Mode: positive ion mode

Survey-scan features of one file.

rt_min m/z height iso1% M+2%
0.46 130.968 5.2e1 - -
0.63 113.965 5.3e1 - -
0.70 110.002 7.8e2 - -
0.70 639.887 1.7e2 - -
0.70 202.972 1.1e2 - -
0.70 415.880 8.9e1 - -
0.70 410.924 8.9e1 - -
0.70 299.901 8.8e1 - -
0.70 270.948 7.9e1 - -
0.70 112.968 6.8e1 - -
0.70 214.914 6.6e1 - -
0.70 644.861 5.3e1 - -
0.71 223.989 4.8e2 - -
0.71 182.963 3.3e2 - -
0.71 200.974 3.1e2 - -
0.71 640.886 2.8e2 66 47
0.71 112.006 2.7e2 - -
0.71 638.884 1.8e2 - -
0.71 225.989 1.8e2 - -
0.71 254.944 1.8e2 - -
0.71 382.928 1.8e2 - -
0.71 413.882 1.7e2 - -
0.71 213.917 1.6e2 - -
0.71 128.020 1.5e2 - -
0.71 268.948 1.4e2 - -
0.71 151.037 1.2e2 - -
0.71 201.976 1.1e2 - -
0.71 184.963 1.1e2 - -
0.71 183.966 9.9e1 - -
0.71 383.932 9.7e1 - -
0.71 296.941 4.9e1 - -
0.72 111.009 3.0e2 - -
0.72 140.962 1.8e2 - -
0.72 114.988 1.4e2 - -
0.72 384.929 1.2e2 - -
0.72 214.917 8.3e1 - -
0.72 526.909 5.8e1 - -
0.72 444.826 5.7e1 - -
0.72 100.026 5.4e1 - -
0.75 320.867 5.5e2 - -
0.77 526.759 5.1e2 - -
0.77 528.757 2.8e2 - -
0.77 694.683 1.7e2 - -
0.77 358.836 1.4e2 - -
0.77 946.565 1.3e2 - -
0.77 1032.521 1.2e2 - -
0.77 1114.496 9.9e1 - -
0.77 846.632 8.5e1 - -
0.77 932.591 6.3e1 - -
0.78 274.875 4.4e2 - -
0.78 442.796 3.9e2 - -
0.78 610.723 1.6e2 - -
0.78 862.607 1.4e2 - -
0.78 948.566 1.3e2 - -
0.78 276.872 1.1e2 - -
0.78 628.690 1.1e2 - -
0.78 712.652 1.1e2 - -
0.78 696.677 1.0e2 - -
0.78 612.719 9.2e1 - -
0.78 530.753 5.2e1 - -
0.79 290.845 3.1e3 - -
0.79 206.881 1.8e3 - -
0.79 542.730 1.1e3 - -
0.79 292.847 1.0e3 - -
0.79 458.768 8.7e2 - -
0.79 544.731 6.3e2 - -
0.79 460.768 4.3e2 - -
0.79 124.924 2.1e2 - -
0.79 626.694 1.7e2 - -
0.79 802.577 1.5e2 - -
0.79 294.847 1.5e2 - -
0.79 878.578 1.5e2 - -
0.79 778.643 1.4e2 - -
0.79 952.525 1.2e2 - -
0.79 702.639 1.1e2 - -
0.79 1048.496 9.8e1 61 -
0.79 462.769 9.0e1 - -
0.79 1034.510 7.7e1 - -
0.79 1040.498 7.6e1 - -
0.79 1118.475 7.2e1 - -
0.79 1210.413 6.6e1 - -
0.79 1117.476 5.1e1 - -
0.79 1073.499 5.0e1 - -
0.80 122.923 1.1e3 - -
0.80 208.886 6.1e2 - -
0.80 632.655 2.3e2 - -
0.80 718.610 1.7e2 - -
0.80 291.852 1.5e2 - -
0.80 784.604 1.3e2 - -
0.80 376.810 8.2e1 - -
0.80 448.753 7.7e1 - -
0.81 212.850 5.1e2 - -
0.82 222.031 2.2e2 - -
0.82 484.706 1.5e2 - -
0.82 914.561 8.2e1 - -
0.83 147.077 4.6e2 - -
0.83 184.074 2.1e2 - -
0.83 105.111 8.4e1 - -
0.83 134.045 8.0e1 - -
0.84 104.104 4.5e2 - -
0.84 258.111 1.1e2 - -
0.84 298.995 7.4e1 - -
0.85 130.048 3.9e2 12 -
0.85 148.059 4.8e2 11 -
0.85 104.071 2.3e2 - -
0.85 102.055 9.7e1 - -
0.87 219.027 2.2e2 - -
0.87 215.019 1.0e2 - -
0.87 127.040 6.1e1 - -
0.87 118.086 5.4e1 - -
0.89 159.051 6.6e1 - -
0.90 455.113 1.2e3 20 16
0.90 381.080 2.3e2 - -
0.90 439.143 1.2e2 - -
0.90 255.108 4.8e1 - -
0.90 138.052 4.5e2 12 -
0.92 263.017 3.1e2 - -
0.92 116.070 2.6e2 - -
0.92 247.043 7.8e1 - -
0.92 111.045 5.2e1 - -
0.93 247.047 6.1e1 - -
0.94 543.131 8.8e2 18 13
0.94 382.079 8.0e2 - -
0.94 383.079 6.0e2 18 -
0.94 365.104 5.6e2 16 -
0.94 343.124 3.2e2 - -
0.94 490.180 1.9e2 - -
0.94 707.222 1.4e2 - -
0.94 523.190 1.3e2 - -
0.94 289.092 1.2e2 - -
0.94 261.038 1.1e2 - -
0.94 163.062 9.5e1 - -
0.94 883.255 9.1e1 - -
0.94 1066.325 7.2e1 - -
0.94 1189.428 5.8e1 - -
0.94 503.209 5.0e1 - -
0.95 325.112 6.3e2 - -
0.95 335.063 3.8e2 - -
0.95 127.039 2.6e2 - -
0.95 145.050 1.8e2 - -
0.95 163.060 1.2e2 - -
0.95 712.195 1.1e2 51 -
0.95 441.100 8.3e1 - -
0.95 558.090 8.0e1 - -
0.95 696.219 5.6e1 - -
0.95 784.231 5.6e1 - -
0.95 414.045 4.8e1 - -
0.96 348.069 6.9e2 - -
0.96 723.199 3.5e2 - -
0.96 738.154 1.8e2 67 20
0.96 484.119 1.3e2 - -
0.96 277.106 1.2e2 - -
0.96 576.102 1.0e2 - -
0.96 514.130 1.0e2 - -
0.96 541.132 8.1e1 54 -
0.96 275.993 5.5e1 - -
0.96 112.050 4.9e1 - -
0.96 836.126 7.8e1 - -
0.97 396.036 9.6e1 - -
0.97 837.129 9.4e1 28 -
0.98 859.132 6.1e1 - -
0.99 495.015 5.3e1 - -
1.01 118.088 6.7e1 - -
1.01 460.202 4.9e1 - -
1.02 118.086 7.6e1 - -
1.14 363.001 4.8e1 - -
1.29 118.086 1.1e2 - -
1.30 348.069 6.1e2 - -
1.30 146.092 6.8e1 - -
1.32 364.065 5.5e1 - -
1.43 150.059 9.5e1 - -
1.43 133.033 6.3e1 - -
1.48 169.013 1.4e2 - -
1.48 227.020 1.1e2 - -
1.48 242.990 9.5e1 - -
1.48 449.976 6.0e1 - -
1.48 462.984 5.1e1 - -
1.48 405.988 5.0e1 - -
1.49 227.017 8.9e1 - -
1.49 322.083 5.5e1 39 -
1.50 337.090 1.8e2 - -
1.50 438.981 1.4e2 - -
1.50 215.015 9.5e1 - -
1.51 437.973 1.8e2 - -
1.51 129.017 1.5e2 - -
1.51 139.003 1.4e2 - -
1.51 215.018 9.3e1 - -
1.51 111.009 5.2e1 - -
1.51 129.019 1.3e2 - -
1.53 229.158 5.0e1 14 -
1.69 165.054 2.2e2 15 -
1.71 123.043 2.3e2 - -
1.79 141.960 6.5e1 - -
1.81 643.167 6.1e1 - -
1.82 322.084 1.8e2 - -
1.82 330.058 6.4e1 - -
1.83 330.063 7.7e1 - -
1.84 332.134 1.3e2 - -
1.84 113.035 9.1e1 - -
1.87 229.156 5.7e1 - -
1.88 182.080 4.7e2 - -
1.88 613.161 2.2e2 28 -
1.88 308.083 7.2e1 - -
1.88 183.086 6.7e1 - -
1.89 165.054 3.1e2 - -
1.89 136.076 1.6e2 - -
1.89 289.971 8.6e1 - -
1.89 308.087 8.0e1 - -
1.89 147.046 5.9e1 - -
1.89 355.075 5.1e1 - -
1.89 307.078 3.0e2 33 -
1.89 101.023 1.4e2 - -
1.89 407.999 1.2e2 - -
1.89 346.056 1.0e2 - -
1.89 189.957 5.7e1 11 -
1.90 259.043 6.0e1 - -
1.93 170.046 5.6e1 - -
1.96 348.070 2.4e2 - -
1.97 132.100 2.8e2 10 -
1.99 268.093 1.4e3 - -
1.99 269.107 3.5e2 - -
1.99 136.061 3.0e2 10 -
2.05 132.099 4.0e2 9 -
2.05 152.057 9.3e1 - -
2.11 141.960 5.7e1 - -
2.13 334.164 1.2e2 - -
2.18 229.155 5.5e1 - -
2.55 120.078 5.1e2 - -
2.55 167.090 1.1e2 - -
2.55 121.085 8.7e1 - -
2.56 166.083 5.7e2 - -
2.71 220.118 2.2e2 - -
2.73 219.135 1.4e2 - -
2.85 219.053 7.2e1 - -
2.86 233.150 7.4e1 - -
2.86 203.142 6.0e1 - -
2.87 259.049 4.9e1 - -
2.88 130.968 6.5e1 - -
2.93 474.174 3.5e2 - -
2.93 319.136 9.2e1 - -
2.93 243.137 5.6e1 - -
3.00 128.953 6.3e1 - -
3.05 501.128 7.3e1 - -
3.14 448.195 3.8e2 21 -
3.20 188.069 4.6e2 - -
3.20 205.097 1.8e2 - -
3.23 307.169 5.1e1 - -
3.26 561.245 1.6e2 - -
3.35 231.170 1.3e2 - -
3.43 128.953 5.5e1 - -
3.60 581.148 1.5e3 32 9
3.61 603.134 5.3e1 - -
3.62 693.086 7.1e1 - -
3.63 693.074 6.3e1 - -
3.63 438.190 5.3e1 - -
3.72 113.965 6.4e1 - -
3.73 437.203 4.9e1 - -
3.79 595.167 1.1e2 - -
3.81 603.142 6.3e1 - -
3.85 408.182 9.3e1 - -
3.86 581.149 1.9e3 32 10
3.86 245.186 1.0e2 - -
3.86 603.129 7.8e1 - -
3.88 587.136 8.0e1 24 -
3.89 565.151 2.8e3 33 9
3.90 233.085 6.0e1 - -
3.91 723.089 1.3e2 - -
3.92 611.155 5.3e3 33 10
3.92 643.146 1.1e2 - -
3.92 1275.233 5.9e1 - -
3.93 664.072 1.6e2 - -
3.93 633.149 1.4e2 - -
3.93 449.111 1.4e2 - -
3.93 609.140 5.3e1 - -
3.97 128.953 6.2e1 - -
3.99 595.168 1.0e2 46 -
4.06 565.152 2.1e3 32 8
4.07 587.138 7.1e1 - -
4.08 727.214 6.7e1 44 -
4.08 340.074 4.7e2 - -
4.08 437.993 1.1e2 - -
4.08 731.056 7.6e1 - -
4.08 434.018 6.9e1 - -
4.12 449.105 1.4e3 28 -
4.12 448.105 6.9e1 - -
4.12 471.090 5.1e1 - -
4.13 151.039 4.9e1 - -
4.15 568.167 6.9e1 - -
4.15 618.070 6.8e1 - -
4.16 565.152 3.6e3 34 -
4.16 587.140 1.4e2 - -
4.16 547.141 1.1e2 - -
4.23 128.951 4.8e1 - -
4.24 128.954 5.2e1 - -
4.25 236.181 3.0e2 - -
4.26 237.188 5.0e1 - -
4.28 1242.243 2.0e2 79 43
4.28 1211.304 1.1e2 - -
4.28 618.149 9.6e1 - -
4.28 1837.405 5.2e1 - -
4.28 529.049 4.9e1 - -
4.29 596.172 3.4e3 31 7
4.29 433.113 3.3e2 - -
4.29 617.150 2.7e2 28 -
4.29 648.080 2.6e2 - -
4.29 649.087 2.1e2 35 32
4.34 480.224 4.4e2 26 6
4.39 757.200 1.7e3 39 11
4.39 565.156 1.4e2 - -
4.41 626.183 2.6e3 33 8
4.41 787.211 2.5e3 40 14
4.41 482.239 2.3e2 - -
4.41 1303.270 8.6e1 - -
4.42 678.093 1.9e2 - -
4.42 647.164 1.7e2 32 -
4.42 679.096 1.7e2 - -
4.46 480.224 3.2e2 29 -
4.52 113.963 5.1e1 - -
4.52 683.148 6.2e2 34 -
4.52 653.143 9.6e1 - -
4.54 279.171 6.5e1 - -
4.55 434.122 8.9e1 - -
4.56 433.113 3.9e2 - -
4.57 128.952 5.6e1 - -
4.58 130.968 7.1e1 - -
4.63 347.168 7.8e1 - -
4.64 339.071 1.5e2 - -
4.65 503.191 3.2e2 29 -
4.65 311.130 1.1e2 - -
4.65 520.192 9.7e1 - -
4.65 341.141 9.1e1 - -
4.66 757.200 1.0e2 - -
4.66 323.132 5.9e1 - -
4.66 538.227 5.2e1 - -
4.68 787.215 5.3e1 - -
4.68 165.056 4.9e1 - -
4.69 147.045 1.8e2 - -
4.71 463.123 3.6e2 33 -
4.73 449.111 8.1e1 - -
4.74 339.075 7.5e1 - -
4.77 321.064 6.7e1 - -
4.79 186.961 5.3e1 - -
4.84 147.046 6.8e1 - -
4.85 801.226 5.6e3 38 13
4.85 854.143 5.8e1 - -
4.85 823.205 1.2e2 - -
4.85 177.054 5.7e1 - -
4.86 741.204 2.5e3 40 12
4.86 763.193 7.0e1 - -
4.87 772.219 3.3e3 31 8
4.87 331.082 3.1e2 - -
4.87 493.135 2.7e2 29 -
4.87 825.136 1.3e2 40 33
4.88 793.195 1.8e2 - -
4.90 655.186 2.2e2 37 -
4.90 347.075 7.1e1 - -
4.95 515.159 6.5e1 - -
4.96 182.190 5.5e1 - -
5.03 639.194 5.0e2 33 9
5.03 569.312 5.1e1 - -
5.07 589.189 5.0e1 - -
5.09 577.157 1.8e2 33 -
5.11 625.176 1.1e2 - -
5.12 317.032 6.0e1 - -
5.12 741.203 2.8e2 36 -
5.15 801.224 8.3e1 46 -
5.16 771.214 2.9e2 37 12
5.26 859.195 3.5e2 41 18
5.29 829.186 6.7e1 46 -
5.29 493.129 2.7e3 30 -
5.29 353.086 1.5e2 - -
5.29 986.267 1.2e2 - -
5.29 588.081 6.4e1 - -
5.29 331.082 5.6e1 - -
5.29 592.055 4.8e1 - -
5.30 1038.183 5.4e1 - -
5.32 463.126 1.3e2 23 -
5.32 214.180 8.0e1 - -
5.34 128.952 5.7e1 - -
5.40 128.955 5.4e1 - -
5.51 832.229 6.6e1 - -
5.52 493.138 1.6e2 33 -
5.53 719.220 1.2e2 - -
5.53 745.210 7.3e1 53 -
5.54 689.209 2.8e2 40 -
5.64 659.201 4.8e1 - -
5.68 801.223 1.9e2 53 20
5.72 689.212 3.7e2 38 -
5.73 580.132 4.8e1 - -
5.73 579.137 1.7e2 28 -
5.75 186.959 5.1e1 - -
5.78 411.039 3.4e2 22 -
5.78 331.080 5.2e1 - -
5.83 557.163 6.0e1 - -
5.84 141.962 4.8e1 - -
5.85 113.965 7.1e1 - -
5.89 775.212 6.0e1 41 -
5.95 1461.630 6.9e1 - -
6.06 775.209 7.6e1 - -
6.25 186.959 5.3e1 - -
